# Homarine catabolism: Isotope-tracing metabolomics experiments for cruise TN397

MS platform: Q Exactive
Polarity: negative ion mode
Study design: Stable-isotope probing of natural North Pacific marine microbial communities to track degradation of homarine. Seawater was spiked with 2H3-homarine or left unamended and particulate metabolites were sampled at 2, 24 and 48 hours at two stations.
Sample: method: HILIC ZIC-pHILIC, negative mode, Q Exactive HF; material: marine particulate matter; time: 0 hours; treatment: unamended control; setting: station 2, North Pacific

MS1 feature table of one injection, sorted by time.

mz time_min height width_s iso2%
94.931 12.14 5.7e4 8 -
112.003 12.14 5.1e4 11 -
200.094 12.15 1.4e5 9 -
107.037 12.15 1.2e5 15 -
176.082 12.15 9.4e4 40 -
93.020 12.15 8.0e4 19 -
199.062 12.15 7.6e4 11 -
158.054 12.15 6.7e4 17 -
92.959 12.15 6.6e4 46 -
135.970 12.15 6.3e4 17 -
180.077 12.15 5.7e4 53 -
229.084 12.15 4.4e4 6 -
93.008 12.17 4.9e5 51 -
144.056 12.17 2.4e5 29 -
154.061 12.17 9.5e4 14 -
174.088 12.17 8.9e4 13 -
95.975 12.17 7.8e4 27 -
230.105 12.17 7.7e4 28 -
136.014 12.17 6.0e4 21 -
172.051 12.17 5.3e4 22 -
342.112 12.17 4.7e4 8 -
102.018 12.17 4.6e4 8 -
159.030 12.18 8.5e4 22 -
137.054 12.18 7.0e4 17 -
162.030 12.18 5.5e4 19 -
154.011 12.18 5.5e4 13 -
68.024 12.20 8.5e4 55 -
61.043 12.20 5.3e4 11 -
172.010 12.23 1.4e5 12 -
177.041 12.23 7.5e4 41 -
85.003 12.23 7.1e4 43 -
122.024 12.23 4.9e4 28 -
157.011 12.25 7.4e4 46 -
156.943 12.25 7.3e4 43 -
61.004 12.25 6.9e4 24 -
88.039 12.26 3.7e5 14 -
61.027 12.26 1.1e5 31 -
214.081 12.28 1.0e5 10 -
133.033 12.28 9.7e4 14 -
244.059 12.29 1.1e5 13 -
78.958 12.29 8.6e4 25 -
113.023 12.29 5.8e4 12 -
203.057 12.29 4.5e4 14 -
243.100 12.31 6.7e4 8 -
149.035 12.31 5.8e4 26 -
229.084 12.31 5.0e4 7 -
123.008 12.31 4.9e4 9 -
166.028 12.32 8.0e4 7 -
182.058 12.35 7.5e4 33 -
119.048 12.35 5.2e4 19 -
171.138 12.35 4.5e4 7 -
61.027 12.37 9.9e4 24 -
165.019 12.40 1.9e5 17 -
150.937 12.40 4.8e4 23 -
80.024 12.45 4.8e4 6 -
107.037 12.46 1.1e5 20 -
117.045 12.46 6.5e4 15 -
147.056 12.46 4.9e4 13 -
152.970 12.48 7.6e4 55 -
164.065 12.48 6.2e4 13 -
135.970 12.48 5.0e4 28 -
158.054 12.48 4.8e4 17 -
211.073 12.49 6.6e4 34 -
66.017 12.49 5.5e4 6 -
306.050 12.49 5.4e4 10 -
185.046 12.49 4.9e4 11 -
188.094 12.51 6.5e4 29 -
176.046 12.51 6.3e4 9 -
132.039 12.51 5.7e4 12 -
117.003 12.51 5.0e4 8 -
91.039 12.51 5.0e4 11 -
149.054 12.52 5.6e4 15 -
122.071 12.52 5.4e4 18 -
112.003 12.54 5.8e4 8 -
133.984 12.55 8.5e4 23 -
230.105 12.58 5.3e4 8 -
61.027 12.60 1.2e5 14 -
165.041 12.60 7.8e4 18 -
199.073 12.60 6.7e4 19 -
83.993 12.60 6.5e4 18 -
100.998 12.60 6.0e4 27 -
137.071 12.60 6.0e4 11 -
135.038 12.60 5.8e4 20 -
232.084 12.60 5.1e4 10 -
61.002 12.63 1.8e5 17 -
131.043 12.63 5.9e4 15 -
199.062 12.63 5.9e4 18 -
108.044 12.63 5.8e4 34 -
119.043 12.63 4.8e4 10 -
155.045 12.63 4.5e4 17 -
93.008 12.65 5.2e5 29 -
123.067 12.65 8.3e4 17 -
129.018 12.65 8.0e4 17 -
229.084 12.65 6.0e4 18 -
187.073 12.65 4.9e4 17 -
134.059 12.65 4.4e4 7 -
132.983 12.66 3.9e5 39 -
78.958 12.68 7.2e4 15 -
168.077 12.68 5.8e4 14 -
99.055 12.68 4.7e4 11 -
112.003 12.68 4.6e4 10 -
86.024 12.69 5.2e5 94 -
92.013 12.69 5.4e4 19 -
147.029 12.71 3.5e5 22 -
61.036 12.71 1.3e5 35 -
99.008 12.71 7.4e4 15 -
226.918 12.71 4.9e4 6 -
123.038 12.71 4.7e4 7 -
147.056 12.72 5.6e4 5 -
92.959 12.72 5.3e4 41 -
172.070 12.72 5.1e4 10 -
170.996 12.74 4.8e4 19 -
167.996 12.75 9.9e4 13 -
241.084 12.77 6.0e4 6 -
211.073 12.77 6.0e4 9 -
172.051 12.77 5.0e4 6 -
237.089 12.77 4.8e4 8 -
91.039 12.77 4.3e4 7 -
134.046 12.78 5.5e4 21 -
171.006 12.80 2.8e5 21 -
193.072 12.80 1.3e5 12 -
606.074 12.80 5.5e4 6 -
230.105 12.80 5.3e4 9 -
145.013 12.82 5.4e5 11 -
101.023 12.82 2.3e5 17 -
159.030 12.82 8.2e4 6 -
109.003 12.82 6.2e4 21 -
137.071 12.82 6.1e4 7 -
215.093 12.82 5.6e4 8 -
112.050 12.82 5.0e4 32 -
275.125 12.83 7.2e4 11 -
149.054 12.83 4.5e4 8 -
122.071 12.85 9.8e4 8 -
61.027 12.86 9.6e4 18 -
228.070 12.86 7.1e4 49 -
85.003 12.86 5.3e4 14 -
61.043 12.88 5.3e4 21 -
95.975 12.88 4.5e4 25 -
151.070 12.88 4.5e4 9 -
117.018 12.89 1.5e5 10 -
323.029 12.89 8.6e4 19 -
205.159 12.89 7.3e4 47 -
126.019 12.89 5.1e4 13 -
214.080 12.91 9.0e4 38 -
83.032 12.91 4.8e4 19 -
76.990 12.92 2.7e5 56 -
177.040 12.94 1.9e5 10 -
107.037 12.95 9.8e4 14 -
61.001 12.97 2.4e5 17 -
199.062 12.97 6.6e4 37 -
237.089 12.97 6.0e4 24 -
232.084 12.97 4.9e4 23 -
135.970 12.98 4.4e4 23 -
144.974 13.00 4.6e4 8 -
242.105 13.02 5.8e4 16 -
121.040 13.03 3.9e5 33 -
83.993 13.03 7.4e4 30 -
68.024 13.03 7.1e4 11 -
185.046 13.03 7.0e4 27 -
220.084 13.03 6.4e4 37 -
96.032 13.03 6.3e4 12 -
125.071 13.03 6.0e4 15 -
153.030 13.03 5.2e4 19 -
76.990 13.05 3.0e5 7 -
229.084 13.05 7.6e4 26 -
127.014 13.05 6.0e4 51 -
80.024 13.05 5.8e4 29 -
131.060 13.05 4.5e4 11 -
121.059 13.08 6.8e4 17 -
207.088 13.08 6.8e4 20 -
88.039 13.08 5.0e4 26 -
116.927 13.09 1.9e5 72 -
61.036 13.09 1.3e5 15 -
99.055 13.11 6.4e4 15 -
89.980 13.11 4.9e4 22 -
133.984 13.12 1.4e5 74 -
117.020 13.12 1.1e5 17 -
61.027 13.12 1.0e5 18 -
156.942 13.12 5.8e4 23 -
213.089 13.14 1.2e5 25 -
183.067 13.15 1.3e5 26 -
109.051 13.15 7.1e4 46 -
66.017 13.15 6.9e4 10 -
76.990 13.18 2.9e5 6 -
155.045 13.18 5.4e4 30 -
61.043 13.20 6.0e4 9 -
218.068 13.22 5.4e4 7 -
114.055 13.23 5.2e4 18 -
132.039 13.25 6.7e4 37 -
164.057 13.26 5.0e4 30 -
121.029 13.28 2.1e5 23 -
210.078 13.28 1.3e5 15 -
99.008 13.28 6.3e4 29 -
80.011 13.28 5.8e4 22 -
93.033 13.29 3.1e5 124 -
132.029 13.29 9.8e4 11 -
96.019 13.29 9.1e4 56 -
83.032 13.29 6.6e4 12 -
185.046 13.29 6.2e4 9 -
136.014 13.29 5.8e4 24 -
